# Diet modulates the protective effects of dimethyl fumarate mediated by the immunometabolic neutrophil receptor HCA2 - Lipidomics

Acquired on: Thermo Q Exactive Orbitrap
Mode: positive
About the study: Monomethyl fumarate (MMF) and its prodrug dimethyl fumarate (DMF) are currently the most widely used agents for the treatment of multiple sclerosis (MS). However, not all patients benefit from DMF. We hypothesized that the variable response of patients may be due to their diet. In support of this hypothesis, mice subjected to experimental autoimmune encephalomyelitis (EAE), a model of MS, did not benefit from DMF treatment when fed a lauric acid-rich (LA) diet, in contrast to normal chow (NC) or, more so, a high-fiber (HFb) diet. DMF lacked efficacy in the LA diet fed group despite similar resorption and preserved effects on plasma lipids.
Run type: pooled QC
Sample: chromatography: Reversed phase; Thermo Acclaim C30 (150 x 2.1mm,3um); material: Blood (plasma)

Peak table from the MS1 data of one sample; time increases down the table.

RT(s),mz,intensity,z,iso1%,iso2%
146,550.3255,4.3e6,1,32,-
149,512.3318,8.2e6,1,24,-
149,883.8825,2.2e6,3,141,-
149,899.2275,2.1e6,-,-,-
152,507.2454,5.4e6,1,30,-
152,582.2919,4.2e6,-,-,-
152,526.2899,2.3e6,-,-,-
152,1101.6187,2.1e6,-,-,-
152,869.5420,1.9e6,-,-,-
155,913.2349,2.4e6,-,-,-
159,1604.9782,8.5e6,1,84,52
159,502.2894,6.6e6,1,49,-
159,1073.6479,2.9e6,-,-,-
159,854.8672,2.3e6,-,-,-
159,948.0908,1.8e6,-,-,-
159,796.1665,1.7e6,-,-,-
161,482.3213,1.1e7,1,38,-
161,1001.6515,7.8e6,1,47,-
161,1321.8136,6.5e6,-,-,-
161,1077.6207,5.5e6,1,87,64
161,1558.9954,4.9e6,1,95,-
161,1021.6197,3.0e6,1,62,-
161,1333.3129,2.8e6,1,121,-
161,259.9133,1.4e6,-,-,-
161,881.8000,1.4e6,-,-,-
162,478.2897,8.5e6,1,24,-
162,974.5981,4.5e6,1,54,-
162,1074.1498,1.8e6,-,-,-
165,483.2448,9.8e6,1,35,-
165,558.2918,6.7e6,1,28,-
168,1112.6649,2.3e6,-,-,-
168,1050.6508,1.4e6,-,-,-
168,536.2947,8.8e5,-,-,-
169,508.3361,1.2e7,1,24,-
169,811.2578,2.3e6,-,-,-
169,788.9945,1.9e6,2,142,-
169,688.4426,1.4e6,3,122,-
169,881.5470,1.3e6,-,-,-
169,701.6963,1.1e6,-,-,-
169,732.8034,1.0e6,-,-,-
172,689.9363,2.3e6,-,-,-
172,988.2837,2.3e6,-,-,-
172,822.5168,2.1e6,-,-,-
172,1025.6476,1.9e6,-,-,-
172,673.7677,1.8e6,-,-,-
172,1075.6652,1.3e6,-,-,-
172,717.7937,1.2e6,3,78,-
172,309.2761,1.2e6,-,-,-
174,400.3390,5.2e6,-,-,-
174,1115.6942,4.5e6,1,64,-
174,756.2264,4.2e6,2,67,-
174,528.3406,4.1e6,-,-,-
174,1091.6951,3.6e6,1,63,-
174,778.2389,3.6e6,2,55,-
174,778.4889,3.5e6,2,52,-
174,1113.6765,3.5e6,1,77,-
174,756.4766,3.1e6,2,51,-
174,723.4583,3.1e6,1,38,-
174,711.9498,2.8e6,2,102,-
174,800.7536,2.4e6,-,-,-
174,1016.9655,2.3e6,-,-,-
174,701.4447,2.3e6,-,-,-
174,552.3412,2.1e6,-,-,-
174,1137.6775,2.1e6,-,-,-
174,745.7210,1.7e6,2,123,-
174,833.5223,1.5e6,-,-,-
174,679.4318,1.5e6,-,-,-
174,988.6210,1.5e6,-,-,-
174,1051.6558,1.2e6,-,-,-
174,890.8914,1.2e6,-,-,-
177,592.3329,1.2e7,1,30,-
177,534.2917,6.8e6,-,-,-
177,957.9303,4.6e6,3,107,-
177,767.4842,4.3e6,2,48,-
177,509.2600,3.5e6,-,-,-
177,745.4711,3.3e6,-,-,-
177,734.2137,3.0e6,-,-,-
177,987.9499,2.9e6,1,43,-
177,733.9629,2.6e6,2,117,-
177,857.2163,2.5e6,-,-,-
177,584.3072,2.3e6,-,-,-
177,767.7339,2.3e6,-,-,-
177,935.5948,2.2e6,2,120,-
177,644.4168,2.2e6,3,100,-
177,959.9434,2.2e6,-,-,-
177,659.0929,2.1e6,3,106,-
177,533.2604,2.1e6,-,-,-
177,890.5592,1.8e6,-,-,-
177,920.2428,1.6e6,-,-,-
177,846.5321,1.3e6,-,-,-
177,875.8817,1.3e6,-,-,-
180,884.5546,1.1e7,3,94,-
180,899.2296,1.1e7,3,124,-
180,869.8787,9.2e6,3,123,-
180,928.5798,9.1e6,3,106,-
180,459.2450,8.9e6,-,-,-
180,855.2035,8.8e6,3,120,-
180,913.9049,8.1e6,3,153,-
180,943.2554,5.9e6,3,117,-
180,869.5584,5.5e6,2,93,-
180,841.1967,5.2e6,1,56,-
180,891.5705,4.4e6,2,78,-
180,811.1769,4.2e6,3,149,-
180,972.6057,3.9e6,3,163,-
180,723.2072,3.8e6,2,49,-
180,913.5838,3.6e6,2,98,-
180,826.0327,3.6e6,-,-,-
180,841.5323,3.3e6,3,112,-
180,690.1879,3.2e6,-,-,-
180,712.2008,3.0e6,-,-,-
180,789.2453,2.9e6,2,97,-
180,701.1936,2.8e6,-,-,-
180,864.5375,2.7e6,-,-,-
180,630.0762,2.4e6,-,-,-
180,800.5022,2.4e6,1,36,-
180,1296.3067,2.4e6,-,-,-
180,934.5823,1.9e6,-,-,-
180,879.2133,1.7e6,-,-,-
180,1003.2958,1.4e6,-,-,-
183,826.1872,8.2e6,-,-,-
183,826.5220,5.8e6,-,-,-
183,847.5440,4.6e6,2,84,-
183,812.5178,3.0e6,-,-,-
183,849.5288,3.0e6,3,116,-
183,744.9692,2.2e6,-,-,-
183,700.9430,2.1e6,-,-,-
183,313.2712,1.8e6,-,-,-
186,1261.3130,7.5e6,2,139,-
186,1029.6222,5.2e6,1,53,-
186,679.1816,2.8e6,-,-,-
186,805.5024,1.9e6,3,97,-
186,600.7261,1.4e6,-,-,-
189,496.3747,1.1e7,-,-,-
189,840.5280,7.2e6,3,130,-
189,1014.1504,4.4e6,-,-,-
189,796.8365,4.2e6,3,87,-
189,1513.0100,3.4e6,-,-,-
189,825.5320,3.1e6,-,-,-
189,803.5188,3.1e6,-,-,-
189,460.2484,2.5e6,-,-,-
189,782.8296,2.1e6,-,-,-
189,767.1511,1.6e6,-,-,-
189,1186.2370,1.4e6,-,-,-
189,812.8529,1.3e6,-,-,-
191,572.3675,1.2e7,1,39,-
191,1534.9920,8.7e6,1,97,39
191,825.8528,6.7e6,1,44,-
191,864.2056,2.4e6,-,-,-
191,820.1778,1.8e6,3,140,-
191,680.4424,1.1e6,3,134,-
195,528.3895,1.1e7,-,-,-
195,454.2900,7.0e6,1,25,-
195,1561.0074,6.9e6,-,-,-
195,781.8268,4.1e6,3,95,-
195,511.3851,3.9e6,-,-,-
195,1090.6924,2.5e6,-,-,-
195,752.4764,1.6e6,3,154,-
195,1098.1867,1.4e6,-,-,-
197,551.3776,4.4e6,-,-,-
197,777.5017,2.8e6,3,83,-
197,1081.6503,2.3e6,-,-,-
197,812.1804,2.1e6,-,-,-
201,487.3491,5.6e6,1,26,-
201,747.8163,4.8e6,3,87,-
201,762.4919,3.6e6,3,77,-
201,1053.6749,2.8e6,1,34,-
201,1133.6647,2.5e6,-,-,-
201,1069.1849,2.4e6,-,-,-
201,636.4171,1.9e6,3,80,-
203,703.7904,1.2e7,3,94,-
203,540.3620,1.1e7,1,24,-
203,485.2603,1.0e7,1,25,-
203,718.4657,8.9e6,3,108,-
203,480.3052,7.4e6,-,-,-
203,733.1411,5.7e6,3,113,-
203,560.3072,5.1e6,1,31,-
203,651.4272,2.8e6,-,-,-
203,1031.6950,2.0e6,-,-,-
203,607.4008,1.4e6,-,-,-
203,651.0921,1.3e6,-,-,-
203,972.1172,1.3e6,2,71,-
203,612.3199,1.2e6,-,-,-
203,923.5957,1.0e6,2,153,-
206,980.6296,8.8e6,2,116,-
206,1002.6432,6.8e6,2,97,-
206,848.5088,4.2e6,2,84,-
206,1024.6575,3.5e6,2,124,-
206,870.5220,3.3e6,2,92,-
206,795.9687,3.3e6,2,86,-
206,879.5701,3.0e6,2,93,-
206,901.5811,2.6e6,2,67,-
206,892.5356,2.5e6,2,93,-
206,862.0075,2.2e6,2,108,-
206,1046.6634,1.9e6,2,196,-
206,950.6050,1.5e6,2,74,-
206,621.7417,1.3e6,3,149,-
206,562.3444,1.3e6,-,-,-
206,850.0129,8.1e5,-,-,-
206,956.5563,6.0e5,-,-,-
206,872.6230,5.5e5,-,-,-
209,570.3491,9.3e6,1,28,-
209,480.3414,5.7e6,1,26,-
209,826.4951,4.9e6,2,78,-
209,804.4827,4.4e6,2,79,-
209,857.5572,3.6e6,2,77,-
209,835.5443,3.5e6,2,101,-
209,813.5306,3.2e6,2,90,-
209,839.9948,2.7e6,2,64,-
209,817.9819,2.6e6,2,120,-
209,884.0642,2.5e6,-,-,-
209,906.0773,2.3e6,2,101,-
209,782.4692,2.3e6,2,75,-
209,309.2764,1.6e6,-,-,-
209,511.2758,1.6e6,-,-,-
209,928.0900,1.4e6,2,164,-
209,577.7164,1.0e6,-,-,-
209,460.2481,7.2e5,-,-,-
209,502.3238,7.2e5,-,-,-
209,639.4152,6.7e5,-,-,-
209,542.3184,6.5e5,-,-,-
209,765.4423,6.0e5,-,-,-
209,595.3890,5.5e5,-,-,-
209,912.5311,5.0e5,-,-,-
212,601.0631,1.1e7,3,104,-
212,840.0386,4.7e6,1,39,-
212,862.0516,3.8e6,2,89,-
212,773.9562,3.1e6,2,63,-
212,791.5181,2.2e6,2,72,-
212,751.9432,1.6e6,2,92,-
212,624.7379,1.5e6,-,-,-
212,769.5055,1.5e6,2,94,-
212,760.4566,1.4e6,2,83,-
212,890.5625,1.2e6,-,-,-
212,1326.7736,8.7e5,1,59,-
212,598.3836,8.4e5,-,-,-
212,729.9306,8.1e5,-,-,-
212,738.9454,7.2e5,-,-,-
212,912.5759,6.9e5,-,-,-
212,1370.8003,5.4e5,-,-,-
214,586.3879,6.1e6,3,109,-
214,818.0257,4.7e6,2,92,-
214,1282.7487,1.0e6,1,63,-
214,747.4932,1.0e6,2,88,-
214,784.5725,6.9e5,-,-,-
214,610.0634,5.7e5,3,165,-
214,787.5008,4.9e5,-,-,-
214,851.5310,4.8e5,-,-,-
214,765.4865,3.9e5,-,-,-
217,532.3339,9.4e6,1,27,5
217,796.0127,5.2e6,2,86,-
217,774.0000,4.1e6,2,71,-
217,571.7125,3.3e6,3,69,-
217,473.2607,3.2e6,1,22,-
217,492.3414,1.8e6,-,-,-
217,445.2660,1.6e6,-,-,-
217,1125.5183,1.5e6,1,61,-
217,557.0370,1.3e6,3,63,-
217,1238.7226,1.2e6,1,64,-
217,548.3089,9.7e5,-,-,-
217,1147.5000,5.2e5,-,-,-
217,600.3209,4.4e5,-,-,-
217,708.4639,3.1e5,-,-,-
220,760.5005,1.2e7,2,80,-
220,738.4877,5.9e6,2,87,-
220,751.9869,2.1e6,2,97,-
220,1194.6987,1.4e6,1,46,-
220,1150.6720,1.2e6,1,76,-
220,1106.6447,8.3e5,-,-,-
220,729.9742,7.1e5,2,83,-
220,1062.6196,6.9e5,-,-,-
220,1231.3392,5.3e5,1,108,-
220,846.5358,3.7e5,-,-,-
220,389.9701,2.9e5,-,-,-
220,674.2349,2.5e5,-,-,-
223,536.3678,7.4e6,1,30,-
223,676.2303,3.7e6,1,49,13
223,716.4749,3.6e6,2,83,-
223,530.3549,2.8e6,1,29,-
223,694.4620,2.2e6,2,64,-
223,614.1776,2.0e6,1,45,-
223,558.3496,1.4e6,-,-,-
223,657.1989,1.1e6,1,36,-
223,684.1599,8.8e5,1,49,-
223,632.1670,5.9e5,-,-,-
223,900.5717,3.8e5,-,-,-
223,631.1601,3.1e5,-,-,-
226,554.1728,5.7e6,1,51,33
226,371.0989,5.2e6,1,25,-
226,355.0676,2.7e6,-,-,-
226,672.4487,9.4e5,2,101,-
229,885.2270,5.2e5,-,-,-
229,826.8602,5.2e5,-,-,-
230,1139.5347,7.0e6,1,78,26
230,428.3712,3.3e6,1,30,-
230,574.3838,3.2e6,1,38,-
230,1161.5177,3.0e6,1,68,18
230,672.4178,9.9e5,-,-,-
230,1129.6716,8.0e5,-,-,-
230,596.3654,6.4e5,-,-,-
230,256.2982,6.2e5,-,-,-
233,562.3239,8.8e6,1,28,-
233,650.4361,3.4e6,1,39,-
233,891.3506,1.2e6,-,-,-
233,913.3331,1.1e6,-,-,-
233,1205.6841,1.0e6,1,115,-
233,1127.6700,9.5e5,-,-,-
233,1154.6870,8.8e5,-,-,-
234,341.3028,2.3e6,-,-,-
234,615.3410,1.2e6,-,-,-
236,1137.6985,8.9e6,1,60,-
236,808.0298,3.7e6,2,100,-
238,524.4214,5.4e6,-,-,-
238,1085.6845,5.4e6,1,53,29
238,1103.7049,3.4e6,2,142,-
238,1365.3862,2.7e6,2,263,-
238,1045.7119,1.9e6,-,-,-
238,1019.6997,1.8e6,1,69,-
238,1374.3797,1.6e6,-,-,-
238,1360.8711,1.4e6,-,-,-
238,1112.1983,1.1e6,-,-,-
240,1571.0906,1.2e7,1,100,-
240,1596.0822,5.9e6,-,-,-
240,1627.5671,3.4e6,-,-,-
240,1058.7185,3.1e6,2,122,-
240,1661.0610,2.7e6,1,110,-
240,1067.7001,1.9e6,-,-,-
240,261.9291,1.5e6,-,-,-
240,447.2845,1.5e6,-,-,-
240,1044.7000,1.3e6,-,-,-
243,869.3701,9.8e5,-,-,-
243,342.3065,5.7e5,-,-,-
245,482.3217,1.1e7,1,25,-
245,1095.7269,5.3e6,1,61,-
245,1005.6807,3.4e6,-,-,-
245,1027.6646,3.2e6,1,58,-
245,824.5681,1.3e6,-,-,-
247,1049.6477,1.5e6,-,-,-
249,572.3656,7.1e6,1,34,-
249,614.3375,3.7e6,1,28,-
249,504.3023,1.2e6,-,-,-
249,513.2929,1.2e6,-,-,-
249,549.3591,9.7e5,-,-,-
249,913.3326,9.6e5,-,-,-
249,546.3069,9.4e5,-,-,-
249,740.5498,6.2e5,-,-,-
249,564.3234,5.4e5,-,-,-
249,508.3379,3.6e5,-,-,-
250,594.4099,3.6e6,1,35,-
250,616.3914,1.5e6,-,-,-
250,526.2859,1.2e6,1,23,-
250,518.3189,8.5e5,1,42,-
250,891.3511,7.1e5,-,-,-
250,682.3249,6.6e5,-,-,-
250,598.3815,4.6e5,-,-,-
250,545.3397,3.4e5,-,-,-
252,576.4000,1.6e6,1,29,-
254,793.6243,4.8e6,1,47,-
254,408.3065,4.2e6,1,22,-
254,771.6424,3.8e6,1,48,-
254,424.2803,1.4e6,1,22,8
254,362.3011,1.3e6,-,-,-
254,406.2907,1.2e6,1,23,-
254,266.1713,1.2e6,-,-,-
254,250.1764,6.2e5,-,-,-
254,368.3144,3.2e5,-,-,-
254,406.3279,2.5e5,-,-,-
254,974.6583,2.5e5,2,73,-
254,431.3828,2.4e5,-,-,-
254,652.4959,2.3e5,-,-,-
255,628.1923,3.7e6,1,60,41
255,366.2177,5.4e5,-,-,-
255,355.0680,3.0e5,-,-,-
255,371.0995,2.9e5,-,-,-
255,368.2146,2.4e5,-,-,-
255,1130.6131,2.3e5,1,65,-
257,585.2686,1.6e6,1,37,7
257,299.1374,4.1e5,-,-,-
257,607.2504,3.7e5,1,54,-
257,629.2313,3.5e5,1,36,-
258,508.3749,1.0e6,1,29,-
258,651.2140,2.6e5,-,-,-
260,440.2908,2.5e5,-,-,-
261,560.3667,5.2e6,1,30,5
261,501.2936,1.1e6,1,25,-
261,473.2988,3.6e5,1,26,-
261,576.3406,2.5e5,1,37,-
261,707.5047,2.5e5,1,45,-
263,510.3904,8.9e6,1,29,5
263,532.3723,9.3e5,1,32,-
263,511.2935,7.8e5,1,27,-
263,520.3746,6.2e5,1,35,-
263,466.3277,5.8e5,1,26,-
263,602.4162,4.5e5,1,37,-
263,564.4008,3.2e5,1,42,-
265,793.6256,7.2e6,1,49,14
265,771.6437,4.8e6,1,46,13
265,362.3015,1.4e6,1,26,-
265,266.1717,1.0e6,-,-,-
265,489.3114,7.9e5,1,34,-
265,896.6118,7.9e5,1,54,-
